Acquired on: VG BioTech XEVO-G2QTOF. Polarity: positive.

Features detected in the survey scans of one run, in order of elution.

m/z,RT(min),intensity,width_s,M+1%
454.269,5.64,6.2e2,1,-
435.254,5.64,1.0e3,3,31
158.961,5.64,8.7e2,2,-
484.319,5.64,6.5e2,2,-
534.222,5.65,6.3e2,1,-
449.234,5.65,5.1e2,1,-
643.386,5.65,4.8e2,1,36
471.271,5.65,6.8e2,2,32
576.287,5.65,4.8e2,2,-
111.020,5.65,8.6e2,7,-
592.293,5.65,7.3e2,1,25
169.050,5.65,6.1e2,1,-
551.224,5.65,5.8e2,1,-
424.293,5.66,7.8e2,3,-
406.284,5.66,6.1e2,1,-
467.242,5.66,4.9e2,1,-
373.113,5.66,4.8e2,1,-
595.321,5.66,7.6e2,1,-
722.338,5.66,7.2e2,3,-
441.292,5.66,6.6e2,1,-
484.314,5.66,6.8e2,0,-
187.060,5.67,1.4e3,4,-
1073.517,5.67,1.1e3,3,-
444.319,5.67,9.4e2,1,-
169.050,5.67,7.7e2,1,-
158.963,5.67,6.9e2,4,-
441.309,5.67,6.7e2,1,-
471.277,5.67,6.0e2,2,-
469.251,5.67,4.7e2,1,-
391.123,5.67,1.3e3,3,-
535.232,5.67,1.1e3,1,-
426.311,5.67,1.0e3,1,29
409.135,5.67,1.0e3,2,-
127.039,5.67,1.0e3,4,11
576.297,5.67,8.8e2,2,43
534.228,5.67,5.0e2,2,-
583.240,5.68,7.3e2,1,-
1073.471,5.68,4.6e2,1,-
483.318,5.68,8.1e2,1,-
571.190,5.68,7.5e2,2,-
1073.492,5.68,6.2e2,1,-
109.029,5.68,5.9e2,3,-
408.298,5.68,7.2e2,3,-
1074.517,5.68,5.4e2,3,-
406.204,5.68,6.7e2,2,-
535.238,5.68,1.3e3,2,24
551.231,5.68,8.6e2,3,-
487.267,5.68,7.0e2,1,-
1236.602,5.68,4.8e2,1,-
576.306,5.68,8.0e2,1,-
426.307,5.68,5.8e2,2,-
722.328,5.68,5.2e2,1,-
1236.543,5.69,8.2e2,1,-
365.138,5.69,8.1e2,2,-
409.131,5.69,7.5e2,1,-
158.960,5.69,6.0e2,3,-
548.323,5.69,8.0e2,2,-
435.250,5.69,6.2e2,1,27
486.251,5.69,5.8e2,2,-
299.161,5.69,5.7e2,1,-
571.179,5.69,4.8e2,0,-
1089.514,5.69,8.5e2,1,-
1088.474,5.69,7.8e2,1,-
283.167,5.69,5.8e2,1,-
707.349,5.70,7.2e2,1,-
467.242,5.70,6.6e2,2,-
549.207,5.70,6.7e2,1,-
452.244,5.70,6.0e2,1,-
1089.544,5.70,5.5e2,1,-
299.165,5.70,6.0e2,1,-
409.136,5.70,4.7e2,1,-
689.364,5.71,7.8e2,3,-
524.262,5.71,9.9e2,4,-
784.407,5.71,7.1e2,2,-
689.344,5.71,6.0e2,3,47
1005.505,5.71,6.9e2,1,-
671.348,5.71,4.8e2,1,-
171.100,5.71,8.7e2,3,-
535.227,5.71,6.5e2,1,-
486.264,5.72,8.1e2,2,-
1351.653,5.72,5.0e2,2,-
299.162,5.72,4.8e2,1,-
365.143,5.72,4.7e2,2,-
1133.425,5.72,4.9e2,0,-
1073.485,5.72,4.8e2,1,-
1333.600,5.72,8.4e2,3,106
551.225,5.74,9.6e2,2,-
297.187,5.74,5.6e2,2,-
1055.508,5.75,1.4e3,1,48
707.372,5.75,1.3e3,1,-
973.544,5.75,1.3e3,2,82
1088.470,5.75,5.6e2,1,-
1056.479,5.75,5.2e2,2,-
301.185,5.75,1.3e3,0,-
1120.988,5.75,6.4e2,1,-
919.509,5.75,5.9e2,1,-
514.198,5.75,5.1e2,1,38
301.177,5.75,1.2e3,2,-
1173.439,5.75,6.9e2,2,-
1173.501,5.75,6.7e2,2,-
983.382,5.75,5.4e2,2,-
1187.463,5.75,5.0e2,5,-
630.297,5.75,4.9e2,4,-
551.220,5.75,1.2e3,6,-
1413.616,5.75,6.0e2,1,39
585.232,5.75,5.0e2,2,-
1116.441,5.75,1.4e3,2,-
382.138,5.75,1.0e3,2,39
1154.431,5.75,6.9e2,2,-
1453.562,5.76,6.1e2,4,-
1395.580,5.76,5.7e2,1,32
1405.592,5.76,4.8e2,1,-
1169.978,5.76,1.3e3,2,41
171.094,5.76,9.0e2,5,-
602.269,5.76,7.1e2,1,-
623.198,5.76,6.7e2,3,-
602.262,5.76,1.0e3,4,-
435.249,5.76,4.8e2,1,-
1160.970,5.76,4.7e2,1,-
1135.480,5.76,8.1e2,1,-
1461.577,5.76,6.1e2,4,-
1160.444,5.76,5.2e2,1,-
416.231,5.77,1.4e3,5,21
534.207,5.77,6.6e2,2,-
1099.427,5.77,5.9e2,2,-
965.361,5.77,5.2e2,1,64
937.513,5.77,1.3e3,4,-
1136.445,5.77,8.8e2,2,41
991.533,5.77,7.7e2,3,-
1453.087,5.77,6.2e2,1,-
453.248,5.77,5.5e2,1,-
284.172,5.77,5.4e2,6,-
1120.974,5.77,4.8e2,2,72
1116.430,5.77,1.2e3,3,68
973.552,5.77,9.0e2,1,-
1019.466,5.77,8.7e2,1,-
1412.587,5.77,7.5e2,3,-
397.219,5.77,7.3e2,4,-
1092.545,5.77,6.2e2,1,-
382.139,5.77,1.4e3,1,-
1056.496,5.77,8.6e2,2,-
956.537,5.77,5.2e2,1,42
571.230,5.77,4.8e2,2,-
1136.462,5.77,8.2e2,1,-
956.517,5.77,6.8e2,2,-
1414.122,5.77,5.1e2,2,-
1099.448,5.77,4.9e2,1,-
382.141,5.77,1.3e3,9,-
1404.590,5.77,8.9e2,2,-
1452.582,5.77,5.1e2,2,-
265.160,5.78,1.4e3,5,-
453.255,5.78,5.4e2,2,-
737.311,5.78,4.9e2,3,-
1413.597,5.78,1.2e3,6,44
551.227,5.78,1.2e3,2,-
1462.078,5.78,7.5e2,5,96
992.544,5.78,6.7e2,2,-
920.503,5.78,5.6e2,4,-
1000.478,5.78,5.0e2,1,70
488.279,5.78,1.4e3,1,-
1174.474,5.78,7.3e2,4,-
1413.122,5.78,6.3e2,3,88
109.065,5.78,5.2e2,9,-
937.501,5.78,1.3e3,2,-
107.086,5.78,9.6e2,5,-
1019.473,5.78,9.6e2,3,33
1098.436,5.78,7.8e2,1,-
1405.106,5.78,7.4e2,1,-
95.086,5.78,6.1e2,7,-
1056.477,5.78,5.7e2,1,-
1174.441,5.78,5.5e2,1,-
126.100,5.78,1.2e3,10,-
151.076,5.78,1.1e3,11,-
1018.453,5.78,1.1e3,1,-
1413.095,5.78,1.1e3,6,-
983.382,5.78,6.4e2,1,-
1154.463,5.79,1.3e3,3,-
919.499,5.79,1.1e3,3,-
1160.468,5.79,5.6e2,2,-
1404.609,5.79,8.6e2,1,-
1453.582,5.79,5.4e2,3,82
423.287,5.79,5.1e2,2,-
1121.476,5.79,5.2e2,1,-
736.323,5.79,9.0e2,1,47
938.512,5.79,8.1e2,2,-
397.216,5.79,6.0e2,2,-
1170.945,5.79,5.4e2,1,35
1018.486,5.79,1.2e3,1,-
1414.094,5.79,8.7e2,4,30
1038.483,5.79,6.9e2,2,-
1116.453,5.79,4.9e2,2,-
955.521,5.80,1.3e3,5,-
991.544,5.80,9.7e2,5,-
1453.069,5.80,7.9e2,2,66
901.486,5.80,4.7e2,1,-
1422.602,5.80,4.9e2,1,-
983.397,5.80,4.6e2,2,-
1097.422,5.80,9.7e2,2,-
1403.588,5.80,7.3e2,5,-
623.192,5.80,7.1e2,3,-
1074.523,5.80,1.0e3,1,-
439.285,5.80,6.3e2,3,-
1160.943,5.80,5.2e2,1,84
965.363,5.81,6.1e2,1,-
1404.610,5.81,6.6e2,2,-
363.126,5.81,6.2e2,6,-
1019.486,5.81,5.8e2,1,-
1404.091,5.81,1.0e3,1,94
171.095,5.81,6.8e2,1,-
1120.987,5.81,4.8e2,3,102
265.160,5.81,1.4e3,7,-
489.281,5.81,5.3e2,0,-
630.291,5.81,5.0e2,1,-
1115.417,5.82,8.4e2,1,62
1160.961,5.82,7.1e2,6,86
938.524,5.82,5.2e2,1,-
974.538,5.82,1.4e3,4,-
434.242,5.82,1.1e3,3,-
1056.505,5.82,7.2e2,1,-
1462.580,5.82,6.9e2,3,-
1174.459,5.82,5.4e2,2,-
1093.519,5.82,5.1e2,3,-
171.093,5.82,9.4e2,4,-
1160.459,5.82,6.9e2,4,-
630.306,5.82,5.9e2,2,-
938.507,5.82,7.0e2,1,-
1160.481,5.82,5.2e2,1,-
441.297,5.83,8.2e2,2,-
1073.475,5.83,1.2e3,1,-
602.271,5.83,7.6e2,1,-
1422.101,5.83,4.9e2,1,-
955.540,5.83,7.7e2,3,-
1169.993,5.83,6.3e2,1,-
1154.470,5.83,8.5e2,2,-
513.196,5.83,8.4e2,1,-
1018.457,5.83,8.4e2,1,-
107.086,5.83,9.9e2,3,-
1009.558,5.83,6.5e2,1,-
1074.532,5.83,5.7e2,1,-
284.173,5.83,5.0e2,1,-
1136.471,5.83,4.8e2,2,-
956.529,5.84,8.6e2,3,-
1412.612,5.84,5.8e2,0,-
1018.489,5.84,5.8e2,2,-
955.509,5.84,9.0e2,1,-
489.276,5.84,5.1e2,3,-
1404.109,5.84,8.0e2,0,-
441.302,5.84,9.2e2,1,-
1056.488,5.84,8.5e2,1,-
1174.468,5.84,4.7e2,2,-
1405.088,5.85,5.9e2,3,35
1154.488,5.85,4.8e2,1,-
602.262,5.85,1.0e3,3,-
551.211,5.85,7.5e2,1,-
1170.978,5.85,6.9e2,2,-
533.217,5.85,4.9e2,1,-
1135.465,5.85,1.3e3,1,-
1055.469,5.85,8.9e2,2,-
937.527,5.85,7.5e2,1,-
532.330,5.85,7.5e2,3,-
567.171,5.85,7.0e2,1,-
504.295,5.85,5.8e2,2,-
1462.098,5.85,4.8e2,3,38
736.307,5.86,7.3e2,2,-
1075.521,5.86,4.6e2,1,-
1169.974,5.86,9.9e2,3,-
920.510,5.86,4.9e2,1,-
1037.455,5.86,6.6e2,3,-
1136.458,5.86,5.6e2,3,39
991.540,5.86,5.5e2,3,-
1135.433,5.86,9.0e2,1,-
956.535,5.86,6.0e2,1,-
551.227,5.87,6.1e2,1,-
919.501,5.87,6.1e2,3,-
1161.463,5.87,5.7e2,1,-
1413.585,5.87,5.3e2,1,-
1462.603,5.87,4.8e2,1,-
1018.473,5.87,6.9e2,1,-
955.507,5.87,6.4e2,2,-
567.161,5.87,4.7e2,1,-
736.326,5.87,4.6e2,1,37
1173.492,5.87,9.0e2,1,-
937.508,5.87,7.9e2,1,-
416.230,5.87,6.8e2,3,-
1056.503,5.87,6.0e2,2,-
302.183,5.87,5.0e2,2,-
574.288,5.87,5.0e2,1,-
974.561,5.87,4.7e2,1,-
504.301,5.88,5.7e2,1,-
602.267,5.88,1.2e3,5,-
533.202,5.88,4.7e2,1,-
1153.492,5.88,8.4e2,1,-
450.234,5.88,7.7e2,1,-
471.270,5.89,1.3e3,4,-
1173.472,5.89,1.1e3,1,-
623.195,5.89,9.5e2,7,-
973.541,5.89,6.8e2,3,-
1017.445,5.89,5.5e2,1,-
1075.516,5.89,9.7e2,1,36
938.525,5.89,4.6e2,1,-
267.175,5.89,6.0e2,2,-
434.241,5.89,6.5e2,2,-
1017.463,5.89,8.0e2,1,-
453.265,5.89,1.3e3,2,29
435.253,5.89,9.2e2,2,-
937.517,5.89,6.6e2,1,-
1075.530,5.90,6.8e2,1,-
973.511,5.90,4.8e2,1,-
630.296,5.90,5.8e2,1,-
467.245,5.90,4.8e2,3,-
1173.499,5.90,4.8e2,1,-
1055.481,5.90,8.1e2,2,43
284.173,5.90,6.0e2,3,-
1154.467,5.90,4.8e2,1,-
973.524,5.90,6.0e2,2,-
513.197,5.90,5.7e2,1,-
955.516,5.90,5.6e2,1,66
434.237,5.91,5.8e2,1,-
735.296,5.91,6.8e2,1,-
453.266,5.92,7.2e2,1,-
1072.541,5.92,6.6e2,1,-
435.241,5.92,4.5e2,1,-
1152.444,5.92,8.8e2,1,-
1172.449,5.92,8.4e2,2,-
471.269,5.92,7.0e2,1,-
415.226,5.92,5.8e2,3,42
1073.496,5.93,1.4e3,1,-
623.206,5.93,6.3e2,1,-
470.263,5.93,1.2e3,2,-
1035.488,5.93,1.0e3,2,-
453.267,5.93,7.1e2,1,-
488.279,5.94,8.5e2,1,-
1151.470,5.94,7.8e2,1,-
1090.548,5.94,6.2e2,1,-
630.307,5.94,4.6e2,2,-
265.161,5.94,6.5e2,2,-
1071.525,5.94,6.1e2,1,-
550.217,5.95,7.4e2,1,-
265.156,5.95,6.2e2,1,-
602.274,5.96,6.1e2,1,29
158.964,5.96,5.9e2,1,-
601.299,5.97,6.2e2,3,-
265.164,5.97,6.5e2,1,-
487.264,5.98,4.9e2,1,-
549.204,5.98,6.8e2,1,-
423.288,5.98,5.0e2,1,38
569.228,5.99,6.3e2,2,-
423.287,6.01,5.1e2,1,-
548.320,6.01,9.1e2,1,-
549.220,6.01,5.6e2,2,-
548.327,6.02,8.7e2,2,-
533.225,6.02,7.9e2,4,-
551.228,6.02,5.1e2,2,-
300.170,6.03,6.1e2,2,21
487.261,6.03,5.8e2,4,-
1087.505,6.03,5.1e2,2,-
1043.471,6.03,4.8e2,1,59
548.323,6.03,1.3e3,3,33
520.291,6.03,1.2e3,4,50
317.175,6.03,5.6e2,2,-
449.234,6.04,1.2e3,2,28
541.222,6.04,8.4e2,3,24
381.139,6.04,6.0e2,2,-
170.090,6.04,8.2e2,3,-
449.238,6.04,1.0e3,2,34
1007.527,6.05,9.3e2,2,-
467.243,6.05,6.1e2,2,-
1006.556,6.05,6.5e2,1,-
449.231,6.05,8.2e2,1,-
193.122,6.06,8.4e2,3,-
1007.539,6.06,4.9e2,1,-
169.978,6.06,4.8e2,4,-
151.115,6.07,4.7e2,1,-
158.003,6.07,4.8e2,1,-
158.962,6.07,1.0e3,13,-
548.327,6.07,5.9e2,1,-
170.092,6.08,5.3e2,1,-
535.236,6.09,6.9e2,2,-
504.303,6.11,5.1e2,1,27
485.257,6.12,4.7e2,1,-
504.297,6.13,8.3e2,1,-
532.333,6.14,6.9e2,1,-
123.081,6.14,4.6e2,2,-
469.259,6.15,1.4e3,3,-
551.217,6.15,4.9e2,1,-
265.160,6.15,4.6e2,2,-
158.004,6.15,4.6e2,5,-
158.960,6.15,5.9e2,1,-
568.241,6.16,8.7e2,1,-
451.243,6.16,7.9e2,1,-
533.211,6.16,6.5e2,1,-
112.018,6.16,7.0e2,6,-
1073.517,6.16,6.7e2,2,-
568.223,6.16,7.9e2,2,-
381.134,6.16,5.2e2,1,-
453.262,6.16,5.1e2,1,-
471.269,6.17,6.9e2,1,-
451.248,6.17,9.4e2,1,28
441.301,6.17,6.8e2,2,-
570.249,6.17,1.3e3,3,38
